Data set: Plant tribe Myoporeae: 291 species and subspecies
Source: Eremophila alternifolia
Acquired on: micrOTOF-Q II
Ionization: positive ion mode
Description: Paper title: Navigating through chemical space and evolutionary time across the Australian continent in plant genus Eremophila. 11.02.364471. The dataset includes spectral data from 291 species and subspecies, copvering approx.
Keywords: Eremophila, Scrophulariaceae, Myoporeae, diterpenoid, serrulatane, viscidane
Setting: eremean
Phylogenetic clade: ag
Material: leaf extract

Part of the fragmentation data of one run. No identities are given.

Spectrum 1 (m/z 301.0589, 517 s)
#Ion m/z | rel. int. %
77.037 | 6
81.070 | 10
85.065 | 21
95.089 | 7
101.022 | 5
105.034 | 100
106.036 | 5
137.135 | 7
147.077 | 7
149.128 | 5
154.064 | 5
165.091 | 5
167.062 | 6
185.086 | 5
205.124 | 8
219.138 | 8
225.158 | 5
227.070 | 27
228.067 | 7
255.064 | 86
256.066 | 19
257.059 | 5
268.037 | 5
283.065 | 6
286.044 | 7
301.063 | 6

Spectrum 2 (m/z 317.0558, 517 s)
#Ion m/z | rel. int. %
255.062 | 3
274.044 | 4
301.030 | 8
302.041 | 100
303.043 | 17

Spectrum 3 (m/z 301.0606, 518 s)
#Ion m/z | rel. int. %
67.052 | 4
77.037 | 7
81.072 | 7
85.065 | 14
95.012 | 7
95.055 | 6
105.034 | 100
106.040 | 10
117.079 | 5
121.026 | 6
127.134 | 4
136.088 | 5
149.038 | 4
149.138 | 5
153.130 | 4
163.033 | 6
181.060 | 4
197.090 | 4
220.149 | 5
227.068 | 12
228.074 | 5
240.074 | 4
255.064 | 62
255.141 | 6
256.070 | 12
268.039 | 5
269.041 | 4
283.061 | 4

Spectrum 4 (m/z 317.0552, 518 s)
#Ion m/z | rel. int. %
274.050 | 4
301.032 | 5
302.041 | 100
303.046 | 19
304.049 | 3

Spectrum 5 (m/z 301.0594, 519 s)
#Ion m/z | rel. int. %
77.036 | 7
81.070 | 6
85.064 | 10
105.034 | 100
106.034 | 6
106.060 | 6
131.046 | 5
137.057 | 5
137.137 | 9
147.084 | 5
147.119 | 5
151.078 | 6
159.080 | 5
163.075 | 5
164.079 | 5
165.093 | 5
168.075 | 6
181.085 | 5
209.060 | 6
219.135 | 5
227.073 | 25
228.072 | 7
255.066 | 76
256.072 | 10
268.036 | 5
273.020 | 5
283.058 | 12

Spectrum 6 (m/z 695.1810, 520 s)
#Ion m/z | rel. int. %
147.044 | 100
148.044 | 8
177.056 | 5
207.067 | 5
339.088 | 5
339.135 | 6
363.083 | 9
393.096 | 21
393.156 | 9
393.291 | 7
394.097 | 11
411.110 | 73
412.116 | 22
429.118 | 18
430.126 | 13
477.119 | 6
495.132 | 14
500.611 | 5
513.135 | 7
557.144 | 15
588.163 | 5
611.155 | 9
623.155 | 6
641.176 | 10
642.176 | 7
659.181 | 20
677.184 | 11
678.190 | 8

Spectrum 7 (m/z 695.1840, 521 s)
#Ion m/z | rel. int. %
147.043 | 72
148.044 | 12
269.113 | 6
309.086 | 10
339.095 | 13
363.082 | 8
393.094 | 24
393.250 | 6
394.092 | 6
411.106 | 100
411.227 | 7
412.107 | 23
413.103 | 9
429.130 | 27
459.124 | 6
495.122 | 12
495.227 | 8
531.145 | 7
557.138 | 12
605.186 | 7
611.167 | 13
612.173 | 5
641.156 | 19
642.159 | 8
659.168 | 12
660.171 | 11
677.186 | 13
679.203 | 5

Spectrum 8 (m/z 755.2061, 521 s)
#Ion m/z | rel. int. %
175.039 | 4
207.065 | 100
208.072 | 6
309.075 | 4
339.080 | 7
393.089 | 18
411.107 | 46
411.305 | 6
412.100 | 12
413.145 | 5
429.116 | 21
430.120 | 5
495.117 | 5
495.173 | 8
513.150 | 5
531.165 | 6
617.170 | 5
665.187 | 7
672.214 | 4
683.187 | 4
689.187 | 4
701.215 | 8
719.196 | 14
720.184 | 7
721.223 | 4
737.202 | 16
738.213 | 9
755.216 | 14

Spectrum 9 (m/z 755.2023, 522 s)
#Ion m/z | rel. int. %
175.040 | 3
207.065 | 100
208.068 | 13
309.071 | 4
339.089 | 9
363.079 | 5
393.094 | 15
394.094 | 4
411.105 | 69
412.110 | 20
429.113 | 13
430.119 | 5
477.108 | 4
495.124 | 10
496.140 | 4
531.149 | 5
617.177 | 5
647.173 | 4
665.180 | 8
666.185 | 5
671.177 | 7
689.199 | 4
701.167 | 11
702.177 | 5
719.196 | 13
720.216 | 5
737.204 | 14
738.209 | 9

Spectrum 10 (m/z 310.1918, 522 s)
#Ion m/z | rel. int. %
69.072 | 13
81.071 | 58
82.072 | 11
85.063 | 24
95.085 | 12
109.028 | 4
109.097 | 5
110.027 | 5
110.054 | 5
119.082 | 6
123.082 | 4
128.072 | 21
137.131 | 45
145.053 | 5
146.073 | 7
149.093 | 5
154.052 | 5
180.141 | 11
190.120 | 33
191.126 | 5
208.132 | 100
209.139 | 24
210.137 | 6
274.182 | 9
275.199 | 6
292.187 | 7

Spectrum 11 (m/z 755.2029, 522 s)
#Ion m/z | rel. int. %
175.037 | 6
207.066 | 100
208.066 | 7
339.092 | 5
363.088 | 4
393.095 | 13
411.105 | 69
412.112 | 15
429.116 | 17
430.125 | 4
495.128 | 9
513.136 | 3
617.160 | 4
647.170 | 3
665.189 | 6
671.166 | 7
701.194 | 6
719.200 | 12
720.199 | 4
737.203 | 13
738.202 | 8
755.214 | 24

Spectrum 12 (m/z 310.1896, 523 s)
#Ion m/z | rel. int. %
67.051 | 3
81.070 | 46
82.074 | 3
85.063 | 12
95.083 | 12
109.065 | 3
110.057 | 5
119.085 | 5
124.082 | 6
126.057 | 3
128.072 | 11
136.037 | 4
137.134 | 23
138.133 | 8
154.051 | 3
165.123 | 7
180.137 | 9
187.150 | 4
190.123 | 27
191.130 | 3
208.133 | 100
209.136 | 11
210.110 | 5
236.114 | 3
274.182 | 3
292.219 | 6

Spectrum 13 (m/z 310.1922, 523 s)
#Ion m/z | rel. int. %
81.069 | 61
82.072 | 8
85.066 | 8
95.086 | 10
127.083 | 4
128.072 | 12
136.038 | 5
137.134 | 19
154.056 | 4
165.121 | 5
167.149 | 3
175.112 | 3
180.138 | 6
190.123 | 22
191.125 | 6
208.133 | 100
209.140 | 16
210.134 | 3
256.182 | 4
274.174 | 4
292.192 | 7

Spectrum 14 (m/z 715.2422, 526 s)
#Ion m/z | rel. int. %
121.105 | 7
149.097 | 17
259.254 | 6
339.096 | 6
363.074 | 5
393.097 | 21
394.101 | 7
411.104 | 100
412.111 | 19
429.113 | 30
559.221 | 10
560.208 | 5
607.224 | 6
613.203 | 10
631.195 | 5
643.225 | 35
644.213 | 11
661.232 | 19
661.349 | 8
662.245 | 5
662.302 | 6
679.230 | 22
679.283 | 20
680.226 | 11
681.221 | 7
697.252 | 26
698.245 | 15
699.327 | 7

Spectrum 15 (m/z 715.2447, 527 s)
#Ion m/z | rel. int. %
149.093 | 28
339.088 | 8
363.101 | 8
375.100 | 8
393.095 | 26
394.099 | 9
411.107 | 100
412.107 | 28
413.115 | 7
429.116 | 30
430.112 | 8
559.202 | 11
589.205 | 9
607.212 | 13
613.208 | 9
614.222 | 7
625.215 | 11
626.218 | 5
631.229 | 6
643.225 | 19
644.208 | 11
661.231 | 20
662.234 | 6
679.234 | 36
680.249 | 14
697.255 | 34
698.251 | 17
715.255 | 67

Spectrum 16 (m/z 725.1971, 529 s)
#Ion m/z | rel. int. %
177.054 | 100
178.060 | 9
309.079 | 5
335.133 | 4
339.082 | 10
393.089 | 18
394.110 | 5
411.111 | 81
412.108 | 20
429.124 | 19
430.128 | 6
441.132 | 5
495.138 | 10
587.142 | 4
587.194 | 7
635.176 | 17
641.156 | 11
653.183 | 5
659.178 | 5
671.166 | 7
671.345 | 4
672.206 | 5
689.181 | 15
690.191 | 7
707.106 | 4
707.201 | 15
707.325 | 8
708.202 | 5

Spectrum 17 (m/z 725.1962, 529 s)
#Ion m/z | rel. int. %
145.028 | 4
177.055 | 100
178.057 | 14
309.079 | 4
339.083 | 7
363.085 | 7
393.093 | 29
393.144 | 7
394.097 | 8
411.104 | 81
412.106 | 21
413.124 | 5
429.119 | 17
430.122 | 6
495.119 | 8
587.146 | 9
635.170 | 7
636.181 | 4
641.166 | 8
642.209 | 3
671.172 | 10
672.177 | 7
689.184 | 13
690.185 | 5
691.157 | 4
707.195 | 7
708.209 | 7
708.314 | 3

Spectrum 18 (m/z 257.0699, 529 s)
#Ion m/z | rel. int. %
77.037 | 9
91.053 | 100
105.034 | 89
151.041 | 13
179.034 | 59
181.062 | 6
239.072 | 5
242.055 | 5

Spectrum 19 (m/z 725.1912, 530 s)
#Ion m/z | rel. int. %
145.031 | 4
177.054 | 100
178.058 | 9
321.079 | 3
339.086 | 6
363.087 | 4
393.093 | 20
411.106 | 77
412.111 | 17
429.113 | 19
430.120 | 5
477.119 | 3
495.127 | 6
587.148 | 5
588.140 | 3
617.161 | 4
635.165 | 8
635.223 | 4
641.163 | 7
653.157 | 3
671.170 | 10
672.191 | 4
689.177 | 12
690.189 | 6
707.193 | 10
708.198 | 5

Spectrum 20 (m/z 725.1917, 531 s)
#Ion m/z | rel. int. %
145.030 | 3
177.054 | 100
178.056 | 11
309.080 | 3
339.088 | 5
363.085 | 7
393.093 | 19
394.102 | 3
411.106 | 67
412.111 | 15
429.116 | 17
430.119 | 5
477.108 | 3
495.128 | 7
587.147 | 4
617.167 | 4
635.173 | 7
641.161 | 6
642.160 | 4
671.175 | 9
672.171 | 4
689.188 | 12
689.288 | 4
690.183 | 4
707.195 | 14
708.191 | 4
725.200 | 20

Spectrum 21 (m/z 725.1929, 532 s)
#Ion m/z | rel. int. %
145.026 | 5
177.055 | 100
178.058 | 10
309.077 | 3
339.084 | 9
340.086 | 3
363.086 | 5
393.098 | 20
394.099 | 6
411.106 | 77
412.110 | 13
429.114 | 22
430.120 | 5
495.126 | 7
496.131 | 3
587.143 | 5
588.155 | 4
617.162 | 5
635.172 | 5
641.163 | 7
642.162 | 4
671.175 | 10
672.173 | 5
689.186 | 14
690.196 | 7
707.189 | 11
708.200 | 5
725.203 | 23

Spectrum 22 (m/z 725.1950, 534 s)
#Ion m/z | rel. int. %
145.029 | 3
177.054 | 100
178.057 | 14
339.081 | 5
363.086 | 6
393.098 | 18
411.108 | 62
412.108 | 12
429.120 | 18
430.121 | 4
495.132 | 5
587.148 | 5
617.168 | 4
635.181 | 6
641.156 | 5
671.171 | 9
672.180 | 3
689.185 | 11
690.196 | 5
707.189 | 10
708.190 | 4
725.204 | 17

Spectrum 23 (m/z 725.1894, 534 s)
#Ion m/z | rel. int. %
177.054 | 100
178.057 | 8
339.085 | 6
363.092 | 4
393.095 | 15
394.098 | 4
411.107 | 61
412.113 | 14
429.120 | 16
430.114 | 5
495.123 | 7
587.148 | 5
588.152 | 3
617.148 | 5
635.173 | 5
641.164 | 7
642.161 | 3
659.168 | 3
671.169 | 9
672.180 | 6
689.174 | 10
690.183 | 6
690.254 | 3
707.200 | 11
708.204 | 5

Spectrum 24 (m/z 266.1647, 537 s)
#Ion m/z | rel. int. %
67.058 | 7
79.051 | 6
81.070 | 100
82.028 | 12
82.074 | 9
84.043 | 8
85.067 | 17
91.054 | 5
95.086 | 21
105.069 | 9
107.094 | 5
109.064 | 5
110.104 | 5
111.007 | 12
117.072 | 5
121.099 | 11
123.078 | 5
133.104 | 6
137.131 | 29
145.061 | 7
147.111 | 6
148.120 | 5
163.077 | 6
163.127 | 6
164.109 | 73
165.111 | 16
174.100 | 5
178.005 | 6

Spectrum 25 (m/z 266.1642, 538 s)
#Ion m/z | rel. int. %
57.071 | 4
69.070 | 7
81.070 | 100
82.030 | 5
82.071 | 9
84.048 | 5
85.064 | 15
91.054 | 3
95.086 | 18
105.067 | 7
107.087 | 4
108.041 | 3
109.073 | 3
110.026 | 6
111.004 | 7
119.085 | 7
121.101 | 6
137.132 | 22
147.074 | 5
147.117 | 14
148.077 | 4
159.082 | 4
163.074 | 5
164.107 | 83
164.172 | 5
165.109 | 13
166.083 | 5
174.087 | 4

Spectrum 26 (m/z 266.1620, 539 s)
#Ion m/z | rel. int. %
69.069 | 4
79.052 | 6
81.070 | 94
82.033 | 6
82.073 | 11
84.044 | 7
85.062 | 16
95.085 | 27
107.086 | 7
109.063 | 8
111.009 | 6
119.088 | 5
137.132 | 21
138.134 | 5
147.080 | 7
147.113 | 6
164.106 | 100
165.112 | 15
166.090 | 4
171.079 | 4
174.092 | 6
179.086 | 4
193.121 | 5

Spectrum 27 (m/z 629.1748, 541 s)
#Ion m/z | rel. int. %
119.083 | 4
147.077 | 10
149.094 | 15
161.095 | 4
167.107 | 10
203.144 | 4
232.132 | 4
243.097 | 5
261.115 | 29
262.119 | 7
279.138 | 9
287.053 | 100
287.177 | 4
288.058 | 17
288.110 | 4
289.070 | 4
307.116 | 46
308.117 | 10
325.129 | 13
325.214 | 6
343.139 | 37
344.147 | 8
596.267 | 4

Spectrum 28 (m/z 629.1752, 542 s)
#Ion m/z | rel. int. %
119.085 | 9
147.079 | 8
149.097 | 16
161.099 | 4
234.114 | 4
235.152 | 5
261.114 | 39
262.115 | 13
271.104 | 4
275.789 | 3
279.127 | 9
280.112 | 4
287.056 | 100
288.065 | 15
289.062 | 6
289.095 | 6
289.167 | 5
307.114 | 69
308.104 | 6
325.123 | 10
325.169 | 5
326.126 | 8
343.139 | 48
344.146 | 6
470.473 | 4

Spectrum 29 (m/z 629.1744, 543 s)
#Ion m/z | rel. int. %
105.026 | 4
133.103 | 4
141.013 | 5
147.049 | 4
147.091 | 5
149.096 | 17
161.091 | 8
167.105 | 5
227.100 | 4
243.097 | 8
261.114 | 40
262.116 | 9
279.127 | 5
287.051 | 100
288.057 | 19
289.063 | 6
307.117 | 43
308.114 | 16
325.127 | 23
326.134 | 4
343.139 | 68
344.142 | 13

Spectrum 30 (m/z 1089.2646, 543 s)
#Ion m/z | rel. int. %
287.054 | 10
287.096 | 3
343.138 | 20
343.276 | 4
344.173 | 4
362.019 | 4
461.103 | 10
462.162 | 5
551.131 | 3
629.180 | 100
630.184 | 36
631.179 | 7
740.547 | 4
752.461 | 3

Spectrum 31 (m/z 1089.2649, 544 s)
#Ion m/z | rel. int. %
287.065 | 19
343.135 | 25
461.096 | 5
462.111 | 7
611.182 | 8
629.182 | 100
629.473 | 5
630.187 | 43
631.324 | 5

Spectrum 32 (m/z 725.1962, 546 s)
#Ion m/z | rel. int. %
177.054 | 100
178.059 | 19
321.076 | 10
339.101 | 10
363.084 | 12
405.097 | 15
406.121 | 10
411.109 | 31
429.117 | 66
430.123 | 21
431.130 | 9
441.128 | 16
477.119 | 27
495.132 | 32
496.129 | 13
496.200 | 8
513.144 | 15
513.334 | 7
531.155 | 17
531.218 | 8
617.170 | 24
618.161 | 13
618.249 | 10
671.185 | 15
689.179 | 15
690.193 | 8
707.199 | 41
708.179 | 7

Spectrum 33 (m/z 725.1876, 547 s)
#Ion m/z | rel. int. %
177.055 | 100
178.059 | 10
363.079 | 6
393.097 | 9
405.103 | 17
411.111 | 15
429.115 | 58
430.116 | 24
441.159 | 6
453.122 | 11
477.119 | 30
478.114 | 8
478.173 | 7
495.124 | 27
495.249 | 7
496.127 | 11
497.130 | 7
513.132 | 8
531.148 | 11
531.227 | 11
617.170 | 23
617.292 | 8
618.170 | 12
635.201 | 6
689.197 | 11
690.219 | 6
707.183 | 30
708.194 | 19

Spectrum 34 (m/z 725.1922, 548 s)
#Ion m/z | rel. int. %
177.055 | 100
178.058 | 9
339.087 | 9
363.087 | 12
393.094 | 17
405.098 | 19
411.104 | 25
429.119 | 70
430.121 | 24
435.107 | 9
441.096 | 16
453.115 | 14
477.123 | 26
478.119 | 10
495.126 | 34
496.130 | 13
513.141 | 8
531.143 | 17
532.145 | 10
617.165 | 33
617.288 | 9
618.179 | 16
671.181 | 11
689.172 | 16
690.193 | 8
707.186 | 32
708.205 | 12
725.197 | 14

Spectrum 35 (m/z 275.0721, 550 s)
#Ion m/z | rel. int. %
91.055 | 7
103.053 | 6
121.029 | 4
131.085 | 4
149.023 | 47
150.027 | 13
153.018 | 74
154.020 | 16
181.066 | 4
199.074 | 100
200.076 | 36
201.085 | 5
227.071 | 15
228.073 | 8
255.063 | 6
256.066 | 5

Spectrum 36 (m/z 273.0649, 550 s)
#Ion m/z | rel. int. %
91.054 | 9
103.054 | 5
149.023 | 39
150.026 | 3
153.018 | 62
154.021 | 4
181.065 | 4
199.075 | 100
200.078 | 15
227.069 | 17
255.065 | 7
271.061 | 10

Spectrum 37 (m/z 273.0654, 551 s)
#Ion m/z | rel. int. %
91.053 | 9
103.055 | 4
149.023 | 44
150.025 | 4
153.018 | 60
153.067 | 5
154.021 | 4
181.064 | 4
199.075 | 100
200.079 | 13
227.070 | 16
255.064 | 6
271.061 | 9

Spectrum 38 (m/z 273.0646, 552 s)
#Ion m/z | rel. int. %
91.054 | 9
103.054 | 3
121.029 | 3
149.023 | 45
150.027 | 4
153.018 | 61
153.066 | 4
154.019 | 5
181.063 | 5
199.075 | 100
200.079 | 14
227.070 | 18
255.062 | 8
271.060 | 7

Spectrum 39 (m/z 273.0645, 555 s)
#Ion m/z | rel. int. %
91.054 | 7
103.054 | 5
121.028 | 4
149.024 | 42
150.026 | 4
153.018 | 55
181.066 | 3
199.075 | 100
200.077 | 14
227.069 | 15
255.062 | 7
271.062 | 3

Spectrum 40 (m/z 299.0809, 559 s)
#Ion m/z | rel. int. %
81.067 | 15
85.065 | 20
96.032 | 10
99.005 | 9
105.068 | 10
107.090 | 11
153.048 | 9
163.129 | 11
177.129 | 9
185.081 | 14
197.120 | 14
221.117 | 35
222.113 | 8
283.044 | 9
284.068 | 100
285.070 | 43

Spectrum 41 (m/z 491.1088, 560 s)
#Ion m/z | rel. int. %
315.087 | 100
316.087 | 27
491.103 | 12

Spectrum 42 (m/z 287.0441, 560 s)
#Ion m/z | rel. int. %
107.054 | 51
121.095 | 40
135.073 | 43
153.015 | 100
157.101 | 52
165.019 | 41
189.157 | 55

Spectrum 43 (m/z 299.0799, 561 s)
#Ion m/z | rel. int. %
81.070 | 10
85.066 | 22
121.149 | 8
133.062 | 14
147.115 | 9
151.074 | 7
159.081 | 9
165.125 | 10
167.036 | 7
185.078 | 36
186.107 | 9
205.122 | 7
220.141 | 8
221.119 | 33
283.070 | 8
284.065 | 100
285.072 | 21

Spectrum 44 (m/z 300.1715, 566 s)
#Ion m/z | rel. int. %
57.069 | 11
79.050 | 6
81.071 | 10
83.044 | 5
85.065 | 73
95.086 | 5
98.067 | 5
101.024 | 7
105.073 | 6
107.046 | 6
107.083 | 11
108.062 | 5
117.069 | 9
119.084 | 9
135.082 | 20
153.096 | 5
159.092 | 6
163.076 | 100
164.083 | 14
179.078 | 5
181.047 | 7
181.080 | 5
185.090 | 6
203.084 | 5
221.126 | 7
247.131 | 6
286.047 | 12

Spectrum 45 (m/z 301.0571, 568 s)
#Ion m/z | rel. int. %
57.069 | 5
79.056 | 5
81.069 | 8
85.064 | 61
85.108 | 5
86.068 | 5
93.067 | 6
107.087 | 7
117.069 | 9
121.064 | 5
135.083 | 16
147.132 | 6
149.016 | 4
153.028 | 6
163.075 | 100
164.078 | 8
165.125 | 5
167.034 | 7
183.081 | 4
185.080 | 13
185.130 | 6
191.073 | 5
229.090 | 6
247.139 | 7
284.064 | 6
286.046 | 42
287.058 | 6

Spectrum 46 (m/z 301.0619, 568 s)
#Ion m/z | rel. int. %
57.069 | 5
68.056 | 6
85.065 | 74
86.071 | 5
91.054 | 11
105.069 | 5
106.076 | 5
107.087 | 5
119.083 | 20
121.066 | 8
122.061 | 5
137.098 | 5
145.076 | 6
153.020 | 6
163.075 | 100
165.128 | 6
167.025 | 8
177.082 | 6
185.079 | 5
191.141 | 5
235.128 | 7
247.123 | 6
247.153 | 10
258.046 | 13
266.133 | 5
286.048 | 40
287.057 | 7
301.066 | 62

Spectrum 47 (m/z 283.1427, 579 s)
#Ion m/z | rel. int. %
79.052 | 21
81.070 | 8
85.065 | 17
91.053 | 20
93.031 | 5
93.068 | 6
95.053 | 3
105.070 | 5
107.049 | 9
107.085 | 32
117.070 | 19
118.086 | 4
119.085 | 8
135.080 | 27
136.079 | 3
147.079 | 9
147.113 | 8
153.092 | 3
163.076 | 100
164.079 | 7
165.129 | 11
177.115 | 3
185.098 | 4
201.125 | 3
219.132 | 6

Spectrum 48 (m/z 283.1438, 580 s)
#Ion m/z | rel. int. %
79.052 | 18
81.070 | 3
85.066 | 17
91.055 | 11
93.070 | 6
105.068 | 8
107.047 | 7
107.086 | 28
109.063 | 3
117.068 | 14
118.071 | 3
119.081 | 4
135.079 | 28
136.084 | 7
137.060 | 3
147.079 | 6
147.116 | 6
159.082 | 3
163.075 | 100
164.083 | 10
165.127 | 8
173.131 | 5
177.093 | 3
191.068 | 3
201.127 | 7
219.136 | 4

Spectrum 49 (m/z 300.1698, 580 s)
#Ion m/z | rel. int. %
79.054 | 4
85.064 | 17
107.087 | 11
117.070 | 5
119.086 | 4
135.081 | 18
163.075 | 100
164.081 | 12
165.125 | 4
219.134 | 5

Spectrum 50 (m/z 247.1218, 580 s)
#Ion m/z | rel. int. %
69.044 | 6
79.053 | 6
85.063 | 6
91.057 | 7
93.068 | 6
103.076 | 7
107.084 | 10
117.069 | 5
120.088 | 5
128.059 | 7
131.083 | 20
132.113 | 5
143.102 | 5
147.089 | 5
149.094 | 6
159.077 | 16
162.063 | 6
163.071 | 13
168.099 | 5
173.133 | 20
174.147 | 5
176.074 | 8
177.093 | 25
183.119 | 10
201.133 | 11
219.138 | 100
220.140 | 6

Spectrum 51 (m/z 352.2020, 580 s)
#Ion m/z | rel. int. %
81.071 | 18
85.065 | 13
86.059 | 12
95.086 | 6
98.059 | 4
110.059 | 5
119.087 | 27
120.088 | 4
124.075 | 4
137.131 | 40
147.078 | 9
147.119 | 6
152.077 | 5
165.120 | 6
178.055 | 5
196.057 | 4
203.149 | 4
204.137 | 34
231.135 | 5
232.132 | 100
233.141 | 11
250.141 | 53
251.149 | 11
288.200 | 5
316.190 | 18
317.192 | 9
334.197 | 15
335.197 | 6
